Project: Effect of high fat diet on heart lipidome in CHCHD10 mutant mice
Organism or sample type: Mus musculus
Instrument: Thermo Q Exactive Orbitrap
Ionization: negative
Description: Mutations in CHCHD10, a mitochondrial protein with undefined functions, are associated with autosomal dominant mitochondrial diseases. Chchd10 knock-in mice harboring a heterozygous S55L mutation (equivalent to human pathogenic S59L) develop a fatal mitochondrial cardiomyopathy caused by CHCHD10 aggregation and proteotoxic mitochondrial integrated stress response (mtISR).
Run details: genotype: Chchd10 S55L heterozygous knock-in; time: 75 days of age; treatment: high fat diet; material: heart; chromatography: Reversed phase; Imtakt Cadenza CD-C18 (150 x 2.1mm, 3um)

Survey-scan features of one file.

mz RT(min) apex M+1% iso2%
717.3549 8.08 5.7e4 46 -
313.2392 8.23 9.5e4 19 -
576.3337 8.23 7.0e4 26 -
722.4634 8.25 2.0e5 41 14
500.2089 8.25 8.2e4 31 -
480.1512 8.25 4.6e4 - -
582.3790 8.27 1.8e5 38 8
554.3838 8.29 1.1e5 - -
931.5213 8.29 5.1e4 - -
602.3494 8.35 1.1e5 36 -
575.3302 8.35 4.6e4 - -
946.3513 8.37 2.5e5 59 20
675.3828 8.37 1.0e5 37 11
929.3612 8.37 9.2e4 57 22
451.1644 8.37 9.2e4 29 42
490.1668 8.37 8.7e4 36 -
494.1618 8.37 8.6e4 22 -
508.2138 8.37 5.5e4 - -
464.0752 8.37 5.2e4 - -
388.2115 8.37 4.5e4 - -
466.0721 8.37 4.3e4 - -
433.1914 8.39 5.0e4 23 -
919.3324 8.39 4.4e4 60 55
834.5529 8.41 1.7e5 55 14
880.5937 8.45 6.9e4 39 16
523.1717 8.45 4.4e4 - -
485.3495 8.47 1.1e5 35 -
487.1951 8.47 6.1e4 - -
507.2525 8.47 5.8e4 - -
525.1685 8.47 4.6e4 - -
575.2401 8.47 4.5e4 - -
532.3028 8.49 3.8e5 27 5
549.2934 8.49 1.6e5 27 -
600.2907 8.49 1.3e5 29 -
617.2821 8.49 5.6e4 22 -
668.2789 8.49 5.1e4 33 -
584.2763 8.49 5.0e4 29 -
522.2737 8.49 4.4e4 34 33
562.2933 8.51 5.4e4 35 -
511.3647 8.60 7.8e4 33 -
776.1278 8.62 5.9e4 46 25
485.0698 8.62 4.8e4 29 -
494.3263 8.64 7.6e4 29 -
466.3312 8.72 1.4e5 27 -
834.5527 8.76 1.7e5 55 17
650.9504 8.76 4.8e4 57 37
221.1549 8.76 4.8e4 - -
626.3920 8.76 4.7e4 33 -
340.2037 8.76 4.6e4 - -
440.0751 8.76 4.6e4 - -
466.1670 8.78 1.2e5 32 -
481.3332 8.78 9.5e4 40 -
535.3415 8.78 9.5e4 24 29
534.1546 8.78 8.0e4 35 -
398.1325 8.78 6.6e4 - -
236.1057 8.78 6.3e4 14 -
265.1483 8.78 6.0e4 - -
473.2833 8.78 5.2e4 44 -
363.2104 8.78 5.1e4 - -
294.1794 8.78 4.9e4 - -
470.1612 8.78 4.7e4 - -
634.8825 8.78 4.6e4 54 28
427.1639 8.78 4.6e4 31 31
279.2332 8.80 3.0e5 21 -
562.3607 8.80 1.6e5 23 -
567.3523 8.80 1.3e5 - -
379.1581 8.80 1.2e5 19 -
515.3550 8.80 6.9e4 31 -
529.3728 8.80 4.9e4 35 -
995.1933 8.80 4.4e4 35 -
578.3490 8.82 3.3e5 31 -
299.2595 8.82 1.3e5 22 -
551.3299 8.82 1.1e5 33 41
561.3581 8.82 7.8e4 - -
433.3328 8.82 6.3e4 30 -
1012.1840 8.82 5.2e4 31 -
832.5364 8.90 1.4e5 54 -
874.5475 8.90 4.4e4 64 -
593.3683 8.92 8.3e4 31 -
825.1095 8.94 2.4e5 50 26
588.3769 8.94 8.8e4 32 -
797.1143 8.94 7.3e4 49 79
815.0811 8.94 4.6e4 40 58
604.3650 8.96 4.6e5 36 7
842.0994 8.96 2.6e5 46 29
577.3458 8.96 1.5e5 - -
587.3747 8.96 8.6e4 - -
541.3690 8.96 6.4e4 32 -
325.2754 9.03 5.8e4 24 -
329.2492 9.11 9.2e4 26 -
596.3945 9.15 1.9e5 37 9
832.5367 9.19 1.2e5 51 -
945.4891 9.19 9.0e4 61 22
649.3671 9.19 6.7e4 33 -
923.5073 9.21 4.5e5 54 18
669.2673 9.28 1.5e5 36 -
630.3800 9.28 1.3e5 32 -
601.2798 9.30 3.4e5 38 -
953.5991 9.30 1.5e5 60 36
563.2824 9.30 1.0e5 46 -
931.6173 9.30 8.1e4 63 -
617.2533 9.30 7.3e4 - -
737.2550 9.30 6.6e4 17 -
686.2583 9.30 6.0e4 17 -
933.5357 9.30 4.8e4 73 -
670.2408 9.30 4.6e4 - -
680.2407 9.30 4.4e4 - -
754.2450 9.30 4.3e4 - -
523.2632 9.32 1.6e5 38 28
549.2665 9.32 1.2e5 - -
595.2627 9.32 1.1e5 30 -
585.2639 9.32 1.1e5 29 -
566.2558 9.32 1.0e5 26 -
618.2719 9.32 9.3e4 45 -
299.2593 9.32 8.7e4 21 -
652.2385 9.32 5.4e4 - -
731.2377 9.32 5.2e4 24 -
591.2512 9.32 4.6e4 22 52
663.2502 9.34 6.9e4 48 -
635.2605 9.34 5.5e4 35 -
685.2417 9.34 4.7e4 - -
858.5516 9.38 5.3e4 64 -
471.3335 9.54 5.1e4 21 -
669.4600 9.59 1.2e5 45 13
508.3415 9.59 6.4e4 35 -
736.5209 9.61 3.2e5 45 13
641.4648 9.61 1.3e5 45 11
687.5069 9.67 1.1e5 46 12
704.4973 9.67 5.0e4 40 -
677.3987 9.75 9.0e4 45 10
651.3829 9.79 1.1e5 40 8
923.5081 9.81 3.1e5 51 16
713.5227 9.81 1.4e5 47 14
467.3211 9.81 7.5e4 28 -
730.5128 9.81 7.2e4 45 11
945.4898 9.81 7.1e4 54 19
702.4816 9.85 6.9e4 63 -
479.3208 9.88 6.8e4 24 -
685.4914 9.88 6.7e4 43 -
729.4998 10.00 4.4e4 - -
711.5071 10.04 8.7e4 - -
862.5838 10.06 1.0e5 47 15
728.4973 10.08 9.4e4 - -
341.2701 10.15 5.1e4 25 -
355.1589 10.19 9.4e4 19 -
442.1672 10.19 7.3e4 33 -
374.1326 10.19 4.7e4 23 32
255.2334 10.21 1.1e5 21 -
510.1544 10.21 6.3e4 31 -
818.5574 10.33 9.5e4 57 16
536.1704 10.35 8.0e4 35 -
265.1484 10.35 6.5e4 - -
236.1057 10.35 6.2e4 13 -
473.2834 10.35 5.7e4 27 -
293.1764 10.37 2.3e5 21 -
297.1534 10.37 1.4e5 16 6
381.1745 10.37 1.2e5 15 -
468.1828 10.37 1.1e5 37 8
400.1481 10.37 7.1e4 31 42
326.1882 10.37 7.0e4 12 -
634.8825 10.37 5.7e4 39 36
459.1295 10.37 5.4e4 27 43
365.2257 10.37 5.3e4 - -
650.9508 10.37 5.2e4 45 44
221.1550 10.37 5.0e4 - -
242.9438 10.37 4.8e4 - -
429.1798 10.37 4.5e4 23 49
457.1289 10.37 4.4e4 - -
281.2490 10.39 2.6e5 21 -
235.9264 10.39 8.5e4 - -
312.1726 10.39 7.0e4 - -
366.2269 10.39 6.4e4 23 -
423.3276 10.39 6.0e4 38 -
442.0909 10.39 5.9e4 22 77
472.1772 10.39 4.4e4 - -
862.5833 10.45 1.2e5 48 16
492.3468 10.49 2.3e5 24 5
653.4648 10.49 1.5e5 40 11
925.5235 10.49 1.3e5 51 17
816.5417 10.56 9.7e4 43 -
842.5571 10.60 6.4e4 45 -
791.4889 10.64 5.8e4 48 18
865.5046 10.66 1.9e5 56 23
860.5683 10.68 8.6e4 64 -
527.3961 10.70 3.7e5 37 7
818.5574 10.70 7.5e4 59 16
494.3626 10.74 4.6e4 27 -
606.3807 10.84 2.3e5 30 6
579.3616 10.84 7.7e4 33 33
632.3964 10.88 1.8e5 35 7
605.3774 10.90 6.0e4 - -
901.5454 10.90 5.1e4 46 -
767.4886 10.92 2.9e5 51 16
860.5682 11.01 8.4e4 50 -
841.5046 11.11 2.9e5 54 16
911.4628 11.13 8.3e4 78 -
903.4655 11.21 4.9e4 84 -
605.4074 11.24 1.0e5 38 10
624.4260 11.24 7.3e4 39 11
867.5206 11.24 6.1e4 58 14
